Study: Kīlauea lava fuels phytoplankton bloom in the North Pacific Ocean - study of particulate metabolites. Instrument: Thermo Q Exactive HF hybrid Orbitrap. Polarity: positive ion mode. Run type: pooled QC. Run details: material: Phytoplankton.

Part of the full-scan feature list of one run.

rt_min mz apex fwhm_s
7.60 146.8864 3.5e4 8
7.60 221.0768 3.4e4 18
7.61 247.2461 3.7e5 21
7.61 484.2701 2.0e5 3
7.61 102.0892 1.2e5 2
7.61 312.9429 3.3e4 8
7.62 155.0921 3.4e4 5
7.63 158.9860 1.7e5 223
7.64 131.0350 5.0e4 46
7.64 295.1412 4.1e4 2
7.64 101.7686 4.1e4 7
7.64 102.3010 3.6e4 13
7.64 106.0655 3.1e4 3
7.65 112.0182 4.3e5 70
7.65 244.9574 1.0e5 8
7.65 246.9544 6.7e4 20
7.65 90.5074 6.4e4 3
7.65 508.8279 3.2e4 11
7.65 130.0080 3.2e5 24
7.65 276.9889 4.7e4 106
7.65 223.0128 3.2e4 16
7.66 267.1590 1.8e5 3
7.66 202.2165 9.0e4 29
7.66 198.1853 7.2e4 5
7.66 249.1486 6.8e4 3
7.67 100.0762 4.4e5 8
7.67 214.1801 1.1e5 7
7.67 185.9646 7.3e4 14
7.67 200.0327 5.2e4 212
7.69 111.0238 4.7e4 20
7.69 120.0237 9.2e4 25
7.69 197.1537 7.5e4 6
7.69 90.0089 4.2e4 8
7.70 119.0857 3.6e4 16
7.70 163.0753 3.3e4 42
7.70 489.2422 3.2e4 2
7.71 342.1733 4.8e4 2
7.73 102.0880 1.7e5 4
7.73 139.1036 7.2e4 4
7.73 214.2532 7.1e4 3
7.73 145.0733 7.0e4 4
7.73 167.1257 5.5e4 5
7.73 155.0911 4.3e4 2
7.73 127.0447 3.3e4 6
7.74 101.9798 1.3e5 7
7.74 175.0027 3.1e4 9
7.75 380.0951 7.4e4 13
7.75 181.0715 6.9e4 4
7.75 372.0632 5.9e4 6
7.75 209.5729 3.9e4 11
7.75 133.5301 3.8e4 14
7.75 354.0888 3.4e4 10
7.76 208.5750 6.4e5 162
7.76 196.0479 5.0e5 13
7.76 319.0537 2.4e5 25
7.76 370.0664 1.4e5 10
7.76 180.5742 9.0e4 5
7.76 274.0896 7.7e4 4
7.76 262.0495 7.1e4 6
7.76 195.0506 4.0e4 16
7.76 236.0717 3.6e4 10
7.77 167.5484 1.4e5 5
7.77 348.2745 6.3e4 4
7.77 190.0581 5.3e4 8
7.77 211.9884 3.4e4 7
7.77 180.5437 3.2e4 20
7.79 143.0038 3.3e4 36
7.80 121.1014 3.1e4 5
7.81 99.0141 6.9e4 14
7.81 165.1134 3.4e4 51
7.82 102.0879 1.2e5 3
7.82 357.1684 4.4e4 3
7.82 251.2004 3.4e4 6
7.82 165.0910 3.3e4 3
7.83 309.1308 1.7e5 3
7.83 304.1754 1.0e5 3
7.83 113.0599 7.0e4 6
7.83 276.0147 5.9e4 11
7.83 112.5199 3.1e4 14
7.84 224.9884 4.2e4 10
7.84 168.9986 3.5e4 121
7.85 101.9810 9.6e4 9
7.85 122.0194 3.7e4 7
7.85 193.0626 3.5e4 6
7.86 100.0761 4.3e5 9
7.86 90.0089 4.8e4 9
7.86 221.1535 3.5e4 16
7.87 102.0913 1.2e5 17
7.87 122.4755 1.2e5 4
7.87 109.9593 1.2e5 4
7.87 138.9313 9.3e4 5
7.87 213.9259 9.1e4 3
7.87 154.8883 6.9e4 4
7.87 194.0594 5.9e4 90
7.87 122.6197 5.0e4 12
7.87 146.8863 4.4e4 4
7.87 97.9405 3.5e4 3
7.87 304.6903 3.1e4 18
7.88 101.9796 2.4e5 4
7.88 144.8899 1.0e5 4
